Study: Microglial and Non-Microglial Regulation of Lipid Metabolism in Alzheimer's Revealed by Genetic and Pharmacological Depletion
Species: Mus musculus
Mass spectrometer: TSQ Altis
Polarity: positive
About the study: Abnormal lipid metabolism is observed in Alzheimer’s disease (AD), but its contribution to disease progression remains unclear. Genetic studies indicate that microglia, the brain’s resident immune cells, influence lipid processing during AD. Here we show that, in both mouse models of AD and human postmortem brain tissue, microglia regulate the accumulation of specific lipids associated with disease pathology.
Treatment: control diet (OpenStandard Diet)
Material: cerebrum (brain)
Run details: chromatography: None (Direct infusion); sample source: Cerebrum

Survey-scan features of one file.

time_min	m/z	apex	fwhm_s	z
0.03	393.2	2.8e6	3	1
0.03	366.1	1.5e6	4	1
0.03	243.0	2.4e5	5	-
0.03	425.2	2.2e5	4	-
0.03	392.3	1.6e5	5	-
0.03	512.3	1.4e5	5	-
0.03	356.1	4.7e4	6	-
0.03	514.3	4.4e4	4	-
0.03	268.1	1.8e4	5	-
0.03	150.2	1.5e4	4	-
0.03	486.6	8.2e3	5	-
0.05	213.1	8.7e5	4	-
0.05	391.3	3.5e5	3	-
0.05	211.0	2.6e5	4	1
0.05	214.1	2.5e5	4	-
0.05	437.2	2.5e5	4	-
0.05	397.2	1.7e5	3	-
0.05	427.1	9.3e4	3	-
0.05	210.1	7.8e4	4	-
0.05	477.1	5.6e4	5	-
0.05	178.0	5.4e4	9	-
0.05	578.1	4.0e4	5	-
0.05	461.2	3.6e4	7	-
0.05	475.1	3.2e4	4	-
0.05	436.4	3.1e4	3	-
0.05	487.2	2.6e4	4	-
0.05	264.0	2.2e4	5	-
0.05	440.2	2.1e4	4	-
0.06	289.0	1.6e6	3	1
0.06	286.1	4.8e5	4	-
0.06	287.1	4.4e5	4	1
0.06	535.2	7.9e4	4	-
0.06	534.3	6.5e4	5	-
0.06	455.1	5.6e4	5	-
0.06	292.2	4.6e4	3	-
0.06	463.3	2.0e4	5	-
0.06	459.7	1.0e4	4	-
0.06	508.7	1.0e4	3	-
0.08	544.3	7.7e4	5	-
0.08	464.3	5.9e4	4	-
0.08	547.3	5.4e4	4	-
0.08	545.1	5.4e4	6	-
0.08	465.2	4.0e4	6	-
0.08	247.0	2.9e4	5	-
0.08	208.0	2.3e4	5	-
0.08	300.1	1.8e4	7	-
0.08	541.8	1.1e4	8	-
0.09	157.0	5.0e5	4	-
0.09	156.1	1.8e4	6	-
0.11	225.0	1.5e5	4	-
0.11	223.1	1.2e5	4	1
0.11	401.2	2.5e4	5	-
0.11	592.0	1.9e4	8	-
0.11	433.7	3.7e3	6	-
0.12	217.0	4.0e5	4	-
0.12	338.1	1.5e5	4	-
0.12	425.2	7.6e4	5	-
0.12	385.1	5.8e4	4	-
0.12	389.1	5.3e4	4	-
0.12	426.1	5.1e4	5	-
0.12	403.2	4.9e4	3	-
0.12	216.1	4.6e4	4	-
0.12	518.3	3.6e4	5	-
0.12	424.2	3.3e4	4	-
0.12	427.3	2.8e4	5	-
0.12	505.5	2.3e4	5	-
0.12	503.1	2.0e4	5	-
0.12	384.1	1.7e4	5	-
0.12	489.0	1.7e4	11	-
0.12	542.8	1.7e4	5	-
0.12	516.9	1.5e4	7	-
0.12	378.0	1.1e4	6	-
0.12	198.2	1.1e4	6	-
0.12	387.8	1.1e4	7	-
0.12	276.2	9.6e3	8	-
0.12	591.6	9.6e3	8	-
0.12	440.0	8.9e3	12	-
0.14	486.3	2.0e4	8	-
0.14	584.2	2.0e4	7	-
0.14	488.1	1.7e4	10	-
0.14	485.6	1.4e4	11	-
0.14	312.2	1.3e4	6	-
0.14	558.3	8.7e3	5	-
0.14	540.1	6.5e3	8	-
0.14	373.4	4.3e3	5	-
0.15	185.0	1.9e5	5	1
0.15	525.8	5.9e4	5	-
0.15	226.0	4.1e4	7	-
0.15	525.1	3.8e4	4	-
0.15	526.8	3.6e4	5	1
0.15	521.6	3.5e4	4	-
0.15	449.3	2.8e4	5	-
0.15	280.9	2.4e4	9	-
0.15	448.1	2.2e4	8	-
0.15	599.0	1.9e4	4	-
0.15	394.4	1.6e4	5	-
0.15	569.5	1.6e4	4	-
0.15	518.6	1.4e4	6	-
0.15	496.5	1.3e4	5	-
0.15	282.1	1.3e4	5	-
0.15	557.0	1.0e4	11	-
0.15	509.3	9.2e3	5	-
0.15	270.2	8.6e3	3	-
0.17	478.9	2.2e4	8	-
0.17	295.3	1.6e4	6	-
0.17	188.3	1.3e4	8	-
0.17	369.5	1.1e4	6	-
0.17	481.4	9.9e3	5	-
0.17	568.3	9.7e3	10	-
0.17	482.3	9.5e3	7	-
0.17	584.8	8.5e3	6	-
0.17	465.7	7.9e3	5	-
0.17	190.1	7.2e3	8	-
0.17	330.1	5.9e3	5	-
0.18	327.1	2.5e5	6	-
0.18	590.9	1.9e4	11	-
0.18	559.1	1.3e4	5	-
0.18	430.3	1.3e4	8	-
0.18	565.6	1.0e4	6	-
0.18	464.3	9.0e3	8	-
0.18	313.5	6.7e3	9	-
0.20	174.1	1.6e5	4	-
0.20	430.9	2.5e4	6	-
0.20	428.6	2.2e4	6	-
0.20	429.3	2.1e4	5	-
0.20	547.3	1.8e4	6	-
0.20	569.9	1.7e4	5	1
0.20	526.5	1.3e4	3	-
0.20	576.7	1.3e4	5	-
0.20	562.1	1.2e4	5	-
0.20	334.1	9.9e3	7	-
0.20	550.3	9.9e3	5	-
0.20	572.5	9.9e3	5	-
0.20	549.0	6.7e3	6	-
0.20	587.6	6.0e3	5	-
0.20	534.4	5.9e3	6	-
0.21	404.1	3.5e4	4	-
0.21	403.3	2.3e4	5	-
0.21	510.2	1.9e4	6	-
0.21	212.1	1.3e4	7	-
0.21	551.0	1.3e4	14	-
0.21	556.5	1.2e4	5	-
0.21	470.3	1.1e4	4	-
0.21	494.1	1.1e4	8	-
0.21	589.6	1.1e4	7	-
0.21	409.7	1.1e4	10	-
0.21	474.5	9.7e3	5	-
0.21	513.8	9.1e3	7	-
0.21	468.4	8.5e3	3	-
0.21	292.2	8.3e3	9	-
0.21	471.5	6.8e3	9	-
0.21	314.2	6.5e3	8	-
0.23	209.0	1.4e5	4	-
0.23	210.1	5.1e4	4	-
0.23	422.4	1.5e4	9	-
0.23	228.2	1.4e4	7	-
0.23	343.4	1.4e4	9	-
0.23	460.1	1.3e4	10	-
0.23	560.1	1.2e4	6	-
0.23	364.0	1.1e4	5	-
0.23	504.2	1.1e4	6	-
0.23	585.3	9.6e3	5	-
0.23	447.2	7.1e3	5	-
0.23	396.3	6.4e3	5	-
0.24	207.1	3.1e4	5	-
0.24	599.4	2.3e4	5	-
0.24	596.5	1.3e4	7	-
0.24	417.0	1.2e4	9	-
0.24	419.6	1.2e4	7	-
0.24	520.7	1.1e4	6	-
0.24	370.3	1.1e4	13	-
0.24	446.5	1.0e4	4	-
0.24	560.5	1.0e4	6	-
0.24	398.3	8.5e3	12	-
0.24	543.6	5.4e3	10	-
0.26	576.1	2.6e4	6	-
0.26	546.6	1.4e4	6	-
0.26	503.3	1.3e4	4	-
0.26	493.0	1.1e4	4	-
0.26	509.8	1.0e4	7	-
0.26	160.1	5.9e3	6	-
0.27	382.2	2.3e4	4	-
0.27	410.6	1.5e4	12	-
0.27	472.6	1.0e4	4	-
0.27	566.6	9.3e3	9	-
0.27	458.6	8.2e3	5	-
0.27	376.3	8.0e3	7	-
0.27	198.1	7.7e3	8	-
0.29	432.2	8.1e3	11	-
0.29	582.4	5.7e3	3	-
0.29	430.7	4.7e3	5	-
0.30	449.1	1.5e4	5	-
0.30	327.8	1.2e4	6	-
0.30	385.8	1.0e4	5	-
0.30	577.8	7.6e3	6	-
0.30	552.5	7.6e3	6	-
0.30	314.1	7.2e3	5	-
0.30	346.4	6.5e3	4	-
0.32	493.3	1.5e4	4	-
0.32	469.1	1.4e4	6	-
